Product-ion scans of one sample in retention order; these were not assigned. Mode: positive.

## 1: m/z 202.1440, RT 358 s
86.0966(1000) / 128.1071(772) / 160.1335(257) / 170.1178(954) / 202.1439(34)

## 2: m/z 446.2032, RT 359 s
273.1118(604) / 291.1222(563) / 333.1331(853) / 351.1437(1000) / 361.1281(575) / 365.1630(531) / 379.1390(894) / 393.1533(581) / 397.1515(667) / 411.1680(1000)

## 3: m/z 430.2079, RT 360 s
303.1226(488) / 317.1385(708) / 335.1123(502) / 335.1494(665) / 349.1652(535) / 363.1445(702) / 377.1613(720) / 381.1554(642) / 395.1322(660) / 395.1706(1000)

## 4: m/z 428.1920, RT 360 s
287.1279(486) / 315.1227(559) / 333.1334(707) / 347.1492(517) / 361.1287(576) / 365.1601(513) / 375.1431(492) / 379.1391(573) / 393.1542(1000) / 411.1654(488)

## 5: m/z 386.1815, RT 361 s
245.1175(378) / 273.1125(385) / 291.1227(570) / 305.1381(399) / 319.1176(474) / 323.1492(560) / 333.1328(402) / 337.1283(582) / 351.1441(1000) / 369.1543(610)

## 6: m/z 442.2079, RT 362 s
89.0599(445) / 301.1433(500) / 329.1386(710) / 347.1494(804) / 361.1653(543) / 375.1450(706) / 389.1595(657) / 393.1606(558) / 407.1744(1000) / 425.1912(558)

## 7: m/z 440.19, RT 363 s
199.1119(413) / 327.1230(392) / 345.1336(569) / 359.1491(550) / 363.1446(435) / 373.1271(400) / 377.1595(521) / 391.1362(558) / 405.1502(1000) / 423.1612(572)

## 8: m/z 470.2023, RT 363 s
297.1118(426) / 329.1385(516) / 357.1336(583) / 375.1449(753) / 389.1591(538) / 403.1364(816) / 417.1473(625) / 421.1472(657) / 435.1620(1000) / 453.1733(458)

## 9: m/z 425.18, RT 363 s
199.1120(707) / 241.1230(903) / 283.1334(668) / 287.1285(853) / 301.1438(749) / 329.1388(1000) / 347.1501(915) / 375.1440(749) / 390.1602(821) / 393.1589(667)

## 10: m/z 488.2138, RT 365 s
301.1071(609) / 315.1223(631) / 343.1180(676) / 361.1288(665) / 375.1447(1000) / 393.1577(998) / 421.1485(760) / 435.1624(773) / 439.1632(942) / 453.1781(872)

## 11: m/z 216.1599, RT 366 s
100.0758(74) / 111.0442(33) / 142.1228(27) / 156.1386(791) / 184.1335(1000) / 216.1592(82)

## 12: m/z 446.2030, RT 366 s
305.1377(520) / 319.1180(658) / 333.1333(760) / 351.1442(1000) / 365.1620(684) / 379.1393(925) / 393.1521(613) / 397.1509(748) / 411.1656(851) / 446.1976(798)

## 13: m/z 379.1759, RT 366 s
227.1072(450) / 241.1228(533) / 255.1382(559) / 283.1326(493) / 287.1288(468) / 301.1437(639) / 315.1595(493) / 343.1544(487) / 361.1659(714) / 379.1778(1000)

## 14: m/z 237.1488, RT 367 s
121.0649(63) / 131.0857(45) / 135.0806(61) / 137.0599(56) / 159.1171(283) / 163.0755(99) / 177.1275(82) / 181.0862(160) / 219.1383(88) / 237.1488(1000)

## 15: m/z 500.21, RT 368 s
327.1222(483) / 341.1392(494) / 359.1502(491) / 373.1245(560) / 387.1430(816) / 405.1536(835) / 423.1670(511) / 433.1451(694) / 451.1609(603) / 465.1720(1000)

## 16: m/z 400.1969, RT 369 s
204.1751(459) / 287.1293(470) / 305.1398(552) / 319.1559(527) / 333.1349(483) / 337.1667(375) / 347.1508(474) / 351.1465(590) / 365.1619(1000) / 383.1722(539)

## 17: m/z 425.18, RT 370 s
241.1230(670) / 269.1174(662) / 287.1284(651) / 301.1435(752) / 329.1385(753) / 347.1501(737) / 375.1432(595) / 407.1718(712) / 408.1704(695) / 425.1862(1000)

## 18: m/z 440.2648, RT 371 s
304.1905(433) / 336.2171(861) / 345.1341(99) / 359.1503(84) / 377.1614(106) / 391.1356(99) / 405.1481(133) / 405.1940(96) / 423.1595(111) / 440.2662(1000)

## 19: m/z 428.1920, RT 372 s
287.1281(485) / 315.1225(556) / 333.1334(798) / 347.1491(478) / 351.1443(498) / 361.1282(628) / 365.1597(589) / 379.1385(706) / 393.1527(1000) / 411.1633(655)

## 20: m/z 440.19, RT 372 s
304.1909(521) / 336.2175(1000) / 345.1365(396) / 359.1516(350) / 373.1256(300) / 377.1619(306) / 391.1368(345) / 405.1565(557) / 405.1964(341) / 423.1609(443)

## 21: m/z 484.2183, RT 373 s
329.1396(618) / 343.1549(595) / 371.1497(626) / 389.1611(607) / 399.1423(604) / 417.1559(710) / 431.1703(732) / 435.1708(716) / 449.1861(1000) / 467.1943(596)

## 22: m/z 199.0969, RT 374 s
83.0858(57) / 93.0701(205) / 111.0442(26) / 111.0806(229) / 115.0391(27) / 121.0650(77) / 139.0756(1000) / 149.0600(34) / 167.0706(372)

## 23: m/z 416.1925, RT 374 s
275.1283(651) / 289.1076(579) / 303.1228(689) / 321.1336(923) / 335.1490(648) / 339.1440(612) / 349.1287(1000) / 353.1599(730) / 367.1393(970) / 381.1549(994)

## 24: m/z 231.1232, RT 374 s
93.0701(185) / 111.0806(142) / 121.0650(102) / 139.0756(1000) / 153.0913(41) / 157.0863(80) / 167.0706(731) / 171.1018(64) / 185.0813(50) / 199.0968(68)

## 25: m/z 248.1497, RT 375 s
93.0701(102) / 111.0806(69) / 121.0650(59) / 139.0756(761) / 153.0912(40) / 157.0862(37) / 167.0706(1000) / 171.1018(71) / 185.0810(57) / 199.0968(389)

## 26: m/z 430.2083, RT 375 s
257.1174(518) / 303.1228(601) / 317.1389(809) / 335.1498(726) / 345.1339(578) / 349.1658(588) / 363.1440(712) / 377.1599(625) / 381.1573(613) / 395.1746(1000)

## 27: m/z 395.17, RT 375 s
229.1222(432) / 243.1389(403) / 257.1177(521) / 271.1329(544) / 299.1281(506) / 317.1390(702) / 331.1545(546) / 363.1479(405) / 377.1613(508) / 395.1716(1000)

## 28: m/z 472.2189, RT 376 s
327.1235(500) / 345.1338(502) / 359.1496(736) / 363.1447(502) / 377.1624(752) / 391.1814(558) / 405.1570(829) / 419.1704(640) / 423.1719(828) / 437.1878(1000)

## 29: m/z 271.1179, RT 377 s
147.0444(897) / 151.0757(334) / 161.0602(542) / 179.0707(1000) / 189.0550(517) / 193.0863(289) / 207.0656(916) / 211.0965(437) / 221.0815(533) / 239.0919(456)

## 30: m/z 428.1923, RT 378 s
287.1281(460) / 315.1229(496) / 333.1337(638) / 347.1496(453) / 361.1284(564) / 365.1601(595) / 379.1375(673) / 393.1541(1000) / 393.1938(437) / 411.1638(592)

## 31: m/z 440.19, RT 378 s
327.1232(488) / 345.1341(654) / 359.1491(564) / 373.1270(473) / 377.1586(610) / 387.1848(529) / 391.1366(643) / 405.1544(1000) / 405.1935(564) / 423.1601(788)

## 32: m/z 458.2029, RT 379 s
313.1069(449) / 317.1392(501) / 331.1179(563) / 345.1339(693) / 363.1443(682) / 377.1605(531) / 391.1370(765) / 405.1516(481) / 409.1496(751) / 423.1632(1000)

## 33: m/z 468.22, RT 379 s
327.1226(408) / 355.1548(594) / 373.1690(452) / 387.1842(513) / 401.1666(497) / 415.1773(493) / 419.1818(400) / 433.1436(472) / 433.1953(1000) / 451.2100(424)

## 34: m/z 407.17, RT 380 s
241.1232(193) / 269.1178(224) / 283.1331(253) / 301.1441(241) / 311.1284(199) / 329.1388(292) / 343.1549(298) / 375.1460(244) / 389.1574(349) / 407.1707(1000)

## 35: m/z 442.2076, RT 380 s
287.1278(462) / 301.1433(495) / 315.1223(487) / 329.1384(724) / 347.1498(767) / 375.1447(689) / 389.1578(542) / 393.1585(530) / 407.1723(1000) / 425.1884(513)

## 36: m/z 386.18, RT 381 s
245.1177(488) / 273.1125(459) / 291.1230(691) / 305.1387(490) / 319.1180(524) / 323.1495(603) / 337.1286(692) / 351.1443(1000) / 351.1818(378) / 369.1552(631)

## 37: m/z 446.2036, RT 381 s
273.1129(771) / 291.1230(681) / 305.1388(675) / 319.1177(857) / 333.1338(776) / 351.1446(1000) / 361.1281(637) / 379.1372(948) / 397.1501(649) / 411.1635(715)

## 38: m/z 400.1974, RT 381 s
259.1334(373) / 287.1280(562) / 305.1386(643) / 319.1542(534) / 333.1335(636) / 337.1649(464) / 347.1494(507) / 351.1447(691) / 365.1599(1000) / 383.1714(587)

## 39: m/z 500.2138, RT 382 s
345.1342(651) / 359.1503(622) / 387.1414(823) / 405.1528(1000) / 415.1310(573) / 423.1646(585) / 433.1459(976) / 447.3448(631) / 451.1590(701) / 465.1677(946)

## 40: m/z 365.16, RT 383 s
199.1119(365) / 241.1226(429) / 245.1175(354) / 259.1324(402) / 287.1284(502) / 305.1393(357) / 319.1545(416) / 333.1361(346) / 347.1494(546) / 365.1600(1000)

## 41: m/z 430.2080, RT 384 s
303.1226(568) / 317.1390(945) / 335.1495(938) / 345.1341(558) / 349.1649(599) / 353.1602(550) / 363.1448(900) / 377.1603(623) / 381.1591(767) / 395.1736(1000)

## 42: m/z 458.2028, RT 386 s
303.1224(509) / 331.1181(512) / 345.1336(771) / 349.1283(497) / 363.1445(844) / 381.1542(543) / 391.1376(892) / 405.1495(527) / 409.1490(909) / 423.1638(1000)

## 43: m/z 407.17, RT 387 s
117.0546(236) / 241.1222(271) / 269.1179(243) / 283.1335(252) / 301.1447(249) / 315.1289(352) / 329.1389(375) / 375.1494(301) / 389.1554(297) / 407.1709(1000)

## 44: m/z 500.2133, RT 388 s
104.0708(1000) / 283.1331(905) / 308.1861(964) / 327.1226(727) / 373.1258(692) / 387.1415(875) / 395.2296(671) / 405.1526(997) / 433.1465(862) / 451.1578(783)

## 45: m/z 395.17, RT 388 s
257.1171(399) / 271.1335(460) / 285.1128(337) / 289.1438(354) / 299.1278(557) / 317.1392(459) / 345.1339(329) / 363.1441(355) / 377.1579(442) / 395.1717(1000)

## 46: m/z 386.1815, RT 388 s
231.1025(460) / 273.1127(600) / 291.1233(915) / 305.1388(486) / 309.1335(514) / 319.1183(677) / 323.1497(648) / 337.1288(1000) / 351.1444(950) / 369.1552(860)

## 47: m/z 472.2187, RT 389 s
299.1277(616) / 317.1394(532) / 345.1337(583) / 359.1493(812) / 377.1629(725) / 387.1420(576) / 405.1550(900) / 419.1716(537) / 423.1728(558) / 437.1843(1000)

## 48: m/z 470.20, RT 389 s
269.1178(562) / 329.1390(547) / 357.1334(595) / 375.1420(805) / 389.1602(570) / 403.1344(882) / 407.1698(536) / 421.1456(806) / 435.1588(1000) / 453.1730(519)

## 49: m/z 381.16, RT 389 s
215.1071(824) / 229.1228(648) / 243.1019(773) / 243.1388(661) / 257.1178(876) / 285.1128(820) / 285.1489(681) / 303.1227(1000) / 349.1276(677) / 363.1833(672)

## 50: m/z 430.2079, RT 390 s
275.1283(529) / 303.1228(587) / 317.1388(747) / 335.1492(898) / 345.1342(526) / 363.1447(777) / 367.1783(521) / 377.1586(572) / 381.1574(792) / 395.1732(1000)

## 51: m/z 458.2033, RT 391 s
257.1175(605) / 285.1127(672) / 303.1227(788) / 331.1174(682) / 345.1336(747) / 363.1440(881) / 377.1606(566) / 391.1357(717) / 409.1462(958) / 423.1614(1000)

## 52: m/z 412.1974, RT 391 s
271.1334(396) / 299.1279(464) / 317.1388(647) / 331.1541(517) / 345.1338(452) / 349.1653(525) / 359.1492(430) / 363.1450(636) / 377.1599(1000) / 395.1715(730)

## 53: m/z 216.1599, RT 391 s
81.0702(81) / 93.0701(80) / 97.1014(61) / 111.1170(50) / 121.1014(363) / 138.1279(118) / 139.1120(339) / 149.0964(109) / 156.1386(104) / 184.1336(1000)

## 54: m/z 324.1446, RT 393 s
124.0759(181) / 218.1178(344) / 236.1282(183) / 246.1127(351) / 250.1440(205) / 264.1234(238) / 292.1184(488) / 306.1339(1000) / 307.1546(167) / 324.1452(544)

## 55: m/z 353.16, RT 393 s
187.1118(640) / 215.1074(789) / 229.1228(819) / 243.1019(624) / 257.1174(675) / 275.1283(800) / 293.1395(605) / 303.1227(652) / 335.1495(728) / 353.1593(1000)

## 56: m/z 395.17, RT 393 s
229.1222(454) / 257.1178(515) / 271.1336(504) / 299.1282(490) / 317.1393(719) / 331.1552(380) / 345.1342(420) / 363.1468(405) / 377.1572(478) / 395.1703(1000)

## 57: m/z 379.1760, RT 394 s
241.1229(399) / 255.1386(578) / 283.1328(446) / 301.1440(671) / 315.1595(477) / 333.1703(411) / 343.1552(465) / 347.1519(402) / 361.1641(569) / 379.1779(1000)

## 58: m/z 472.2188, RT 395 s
317.1394(589) / 345.1341(692) / 359.1497(758) / 377.1608(919) / 387.1433(565) / 391.1805(625) / 405.1559(907) / 419.1696(680) / 423.1699(745) / 437.1844(1000)

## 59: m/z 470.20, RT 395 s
329.1387(572) / 357.1333(629) / 357.1708(513) / 375.1422(695) / 389.1586(535) / 403.1343(677) / 407.1728(448) / 421.1446(735) / 435.1582(1000) / 453.1714(513)

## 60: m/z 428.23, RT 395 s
273.1125(586) / 305.1382(523) / 333.1335(814) / 347.1494(575) / 361.1284(757) / 365.1602(555) / 379.1392(699) / 393.1539(1000) / 393.1931(625) / 411.1615(636)

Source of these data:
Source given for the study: environmental samples
Mass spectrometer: Q Exactive
Preparation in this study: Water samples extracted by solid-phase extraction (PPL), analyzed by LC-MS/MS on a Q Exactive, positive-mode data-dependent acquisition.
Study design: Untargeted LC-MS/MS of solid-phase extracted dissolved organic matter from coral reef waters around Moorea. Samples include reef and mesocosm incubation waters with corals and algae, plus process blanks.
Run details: material: reef seawater dissolved organic matter (PPL extract); extract: solid-phase extraction (PPL); setting: coral reef, Moorea
Data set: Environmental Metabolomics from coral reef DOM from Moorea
